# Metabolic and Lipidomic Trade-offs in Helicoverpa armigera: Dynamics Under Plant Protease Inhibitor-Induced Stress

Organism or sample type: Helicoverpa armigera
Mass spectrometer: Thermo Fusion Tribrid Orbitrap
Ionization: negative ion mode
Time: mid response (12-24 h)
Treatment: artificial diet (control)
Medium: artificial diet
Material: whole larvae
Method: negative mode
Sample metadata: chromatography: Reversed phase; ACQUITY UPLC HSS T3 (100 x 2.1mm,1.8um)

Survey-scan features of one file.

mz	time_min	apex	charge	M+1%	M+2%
409.1729	0.67	5.6e4	-	-	-
253.0937	0.67	5.2e4	-	-	-
273.0504	0.67	4.8e4	-	-	-
373.1153	0.67	4.8e4	-	-	-
383.0068	0.67	4.8e4	-	-	-
267.9640	0.67	4.5e4	-	-	-
365.1817	0.67	3.9e4	-	-	-
525.3086	0.67	3.7e4	-	-	-
277.1565	0.67	3.7e4	-	-	-
502.1951	0.67	3.6e4	-	-	-
511.0492	0.67	3.2e4	-	-	-
375.1668	0.67	3.0e4	-	-	-
458.1683	0.67	3.0e4	-	-	-
448.8328	0.67	2.9e4	-	-	-
357.0878	0.67	2.8e4	-	-	-
258.1832	0.67	2.7e4	-	-	-
435.2250	0.67	2.6e4	-	-	-
338.1733	0.67	2.5e4	-	-	-
529.1850	0.67	2.5e4	-	-	-
329.1005	0.67	2.3e4	-	-	-
521.2422	0.67	1.9e4	-	-	-
283.0704	0.67	1.8e4	-	-	-
387.0944	0.67	1.6e4	-	-	-
421.1378	0.70	9.2e4	-	-	-
375.1319	0.70	8.2e4	-	-	-
417.1415	0.70	7.9e4	-	-	-
284.1149	0.70	7.4e4	-	-	-
467.1685	0.70	4.0e4	-	-	-
315.1094	0.70	3.7e4	-	-	-
472.1839	0.70	3.4e4	-	-	-
381.1783	0.70	2.0e4	-	-	-
469.2683	0.70	1.8e4	-	-	-
298.9440	0.70	1.5e4	-	-	-
449.1313	0.73	9.7e4	1	20	27
295.1406	0.73	8.5e4	-	-	-
339.1669	0.73	6.8e4	-	-	-
281.0286	0.73	6.4e4	-	-	-
457.2934	0.73	6.2e4	-	-	-
574.3480	0.73	5.3e4	-	-	-
409.2008	0.73	4.7e4	-	-	-
542.1663	0.73	4.5e4	-	-	-
437.2041	0.73	4.2e4	-	-	-
335.1719	0.73	3.9e4	-	-	-
374.2091	0.73	3.6e4	-	-	-
317.1976	0.73	3.5e4	-	-	-
445.1156	0.73	3.3e4	-	-	-
261.1350	0.73	3.2e4	-	-	-
351.1675	0.73	2.6e4	-	-	-
353.1831	0.73	2.3e4	-	-	-
273.1351	0.73	2.3e4	-	-	-
523.2442	0.73	2.3e4	-	-	-
312.0264	0.73	2.3e4	-	-	-
520.1842	0.73	2.0e4	-	-	-
395.1927	0.73	1.9e4	-	-	-
317.1611	0.73	1.8e4	-	-	-
433.2096	0.73	1.8e4	-	-	-
275.1506	0.73	1.6e4	-	-	-
427.1749	0.73	1.5e4	-	-	-
303.1452	0.73	1.4e4	-	-	-
463.2560	0.73	1.4e4	-	-	-
461.2403	0.73	1.4e4	-	-	-
328.1289	0.73	1.3e4	-	-	-
259.0620	0.73	1.2e4	-	-	-
287.1508	0.73	1.1e4	-	-	-
482.2881	0.73	9.7e3	-	-	-
271.1558	0.76	7.8e4	-	-	-
491.2876	0.76	7.4e4	1	23	-
303.1099	0.76	5.0e4	-	-	-
361.1497	0.76	4.8e4	-	-	-
321.9793	0.76	3.9e4	-	-	-
464.2779	0.76	3.8e4	-	-	-
255.1105	0.76	3.6e4	-	-	-
289.1664	0.76	3.1e4	-	-	-
437.2669	0.76	2.9e4	-	-	-
483.1999	0.76	2.4e4	-	-	-
363.1330	0.76	2.1e4	-	-	-
331.1766	0.76	1.9e4	-	-	-
367.1977	0.76	1.9e4	-	-	-
305.1611	0.76	1.9e4	-	-	-
413.2665	0.76	1.8e4	-	-	-
416.2665	0.76	1.8e4	-	-	-
238.0240	0.76	1.6e4	-	-	-
287.1870	0.76	1.4e4	-	-	-
421.2092	0.76	1.3e4	-	-	-
257.1399	0.76	1.3e4	-	-	-
431.2300	0.76	1.2e4	-	-	-
489.2718	0.76	1.2e4	-	-	-
315.1821	0.76	1.1e4	-	-	-
255.1242	0.76	1.0e4	-	-	-
299.1147	0.76	1.0e4	-	-	-
319.2131	0.76	1.0e4	-	-	-
453.2477	0.79	7.5e4	1	22	-
341.1974	0.79	7.4e4	1	16	-
354.1793	0.79	7.1e4	-	-	-
306.0736	0.79	6.3e4	-	-	-
371.2558	0.79	5.6e4	-	-	-
265.9529	0.79	5.5e4	-	-	-
418.2820	0.79	5.3e4	1	27	-
275.1870	0.79	4.8e4	-	-	-
331.1401	0.79	4.3e4	-	-	-
399.9901	0.79	4.0e4	-	-	-
451.1044	0.79	3.1e4	-	-	-
395.2557	0.79	2.9e4	-	-	-
419.1936	0.79	2.8e4	-	-	-
430.2277	0.79	2.5e4	-	-	-
448.2383	0.79	2.4e4	1	44	-
286.1666	0.79	2.2e4	-	-	-
338.0882	0.79	2.0e4	-	-	-
463.2196	0.79	1.8e4	-	-	-
291.1455	0.79	1.6e4	-	-	-
1025.4755	0.79	1.5e4	-	-	-
419.2297	0.79	1.4e4	-	-	-
363.2393	0.79	1.3e4	-	-	-
269.0461	0.79	1.3e4	-	-	-
319.1767	0.79	1.3e4	-	-	-
409.0935	0.79	1.3e4	-	-	-
283.1555	0.79	1.2e4	-	-	-
401.2185	0.79	1.2e4	-	-	-
465.2272	0.79	1.2e4	-	-	-
268.1560	0.79	1.1e4	-	-	-
322.1049	0.79	1.1e4	-	-	-
389.2192	0.79	9.9e3	-	-	-
385.2350	0.79	9.3e3	-	-	-
269.1260	0.82	8.9e4	-	-	-
449.2765	0.82	8.5e4	1	24	-
941.5133	0.82	8.3e4	1	47	-
393.0989	0.82	6.5e4	1	24	-
285.0409	0.82	4.9e4	-	-	-
612.3170	0.82	4.9e4	1	35	-
301.0804	0.82	3.2e4	-	-	-
315.0879	0.82	2.7e4	-	-	-
445.2452	0.82	2.5e4	-	-	-
339.1819	0.82	2.3e4	-	-	-
361.2230	0.82	2.3e4	-	-	-
383.2558	0.82	2.2e4	-	-	-
555.2587	0.82	1.9e4	-	-	-
303.2178	0.82	1.9e4	-	-	-
334.1262	0.82	1.8e4	-	-	-
229.1448	0.82	1.5e4	-	-	-
524.2646	0.82	1.5e4	-	-	-
543.2474	0.82	1.4e4	-	-	-
357.1931	0.82	1.3e4	-	-	-
337.1289	0.82	1.3e4	-	-	-
282.0501	0.82	1.1e4	-	-	-
433.9433	0.82	1.1e4	-	-	-
543.2376	0.82	9.7e3	-	-	-
299.1872	0.85	5.4e4	-	-	-
447.2606	0.85	4.4e4	1	26	-
506.2536	0.85	3.4e4	-	-	-
512.3002	0.85	3.3e4	-	-	-
359.2071	0.85	3.1e4	-	-	-
347.0880	0.85	2.7e4	-	-	-
269.1399	0.85	2.5e4	-	-	-
281.0460	0.85	2.2e4	-	-	-
643.3351	0.85	2.1e4	-	-	-
505.3030	0.85	2.1e4	-	-	-
356.2450	0.85	1.9e4	-	-	-
497.1569	0.85	1.9e4	-	-	-
552.3167	0.85	1.8e4	-	-	-
446.2777	0.85	1.6e4	-	-	-
322.1137	0.85	1.6e4	-	-	-
299.0569	0.85	1.3e4	-	-	-
401.2551	0.85	1.3e4	-	-	-
417.2503	0.85	1.2e4	-	-	-
328.0567	0.85	1.2e4	-	-	-
256.1559	0.85	1.1e4	-	-	-
403.2344	0.85	1.1e4	-	-	-
403.1666	0.85	1.1e4	-	-	-
415.2821	0.85	1.0e4	-	-	-
467.2421	0.85	1.0e4	-	-	-
301.2016	0.88	7.6e4	1	17	-
598.3378	0.88	7.0e4	1	35	17
594.3062	0.88	6.0e4	1	25	-
473.2764	0.88	5.8e4	1	24	-
323.1869	0.88	5.1e4	1	18	-
315.2181	0.88	4.8e4	1	22	-
510.2845	0.88	4.7e4	1	23	-
497.2766	0.88	3.3e4	-	-	-
463.1620	0.88	2.6e4	-	-	-
525.2593	0.88	2.3e4	-	-	-
309.1319	0.88	2.2e4	-	-	-
411.1797	0.88	2.2e4	-	-	-
488.2430	0.88	1.7e4	-	-	-
522.2594	0.88	1.7e4	-	-	-
280.1169	0.88	1.6e4	-	-	-
405.2500	0.88	1.6e4	-	-	-
268.7794	0.88	1.5e4	-	-	-
495.2613	0.88	1.5e4	-	-	-
269.1762	0.88	1.5e4	-	-	-
296.0911	0.88	1.4e4	-	-	-
297.1712	0.88	1.3e4	-	-	-
477.2501	0.88	1.2e4	-	-	-
369.2290	0.88	1.2e4	-	-	-
371.2446	0.88	1.1e4	-	-	-
417.9698	0.88	1.1e4	-	-	-
289.1812	0.88	9.4e3	-	-	-
367.2240	0.88	9.3e3	-	-	-
513.2688	0.91	6.8e4	1	21	-
519.2820	0.91	6.0e4	1	26	-
659.4757	0.91	4.3e4	1	36	-
